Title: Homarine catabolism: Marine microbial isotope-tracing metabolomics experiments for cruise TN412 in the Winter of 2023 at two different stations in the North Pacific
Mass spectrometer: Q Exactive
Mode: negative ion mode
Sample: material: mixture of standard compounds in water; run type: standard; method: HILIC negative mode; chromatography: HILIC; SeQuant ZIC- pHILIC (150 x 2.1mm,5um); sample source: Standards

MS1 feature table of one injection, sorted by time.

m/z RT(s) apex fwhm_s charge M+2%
122.024 1115 4.8e4 16 - -
139.062 1115 4.8e4 15 - -
61.027 1115 4.7e4 6 - -
99.055 1115 4.7e4 27 - -
96.032 1115 4.3e4 22 - -
112.003 1115 3.9e4 14 - -
218.105 1116 5.5e4 22 - -
246.100 1116 4.0e4 19 - -
249.970 1117 5.3e4 40 - -
215.094 1118 5.0e4 63 - -
92.026 1118 4.7e4 5 - -
242.105 1119 5.3e4 40 - -
124.039 1120 5.0e4 15 - -
89.023 1120 4.5e4 11 - -
83.032 1122 5.1e4 9 - -
61.001 1122 2.2e5 8 - -
193.973 1122 5.2e4 29 - -
109.003 1123 4.8e4 15 - -
112.998 1125 4.1e4 33 - -
188.057 1126 1.2e5 15 - -
66.017 1126 4.7e4 15 - -
171.138 1126 4.7e4 17 - -
131.060 1126 4.4e4 8 - -
119.060 1127 1.4e5 48 - -
135.038 1127 7.1e4 11 - -
146.046 1127 5.8e4 25 - -
178.073 1127 5.1e4 15 - -
188.954 1127 4.3e4 31 - -
211.912 1127 4.1e4 6 - -
142.040 1128 1.1e5 11 - -
71.013 1128 6.3e4 17 - -
151.070 1128 5.8e4 6 - -
134.054 1128 4.9e4 5 - -
155.045 1128 4.4e4 43 - -
156.041 1128 4.2e4 8 - -
161.082 1129 1.1e5 50 - -
117.045 1129 8.6e4 54 - -
204.089 1129 8.2e4 14 - -
89.023 1129 5.8e4 43 - -
207.088 1129 5.6e4 36 - -
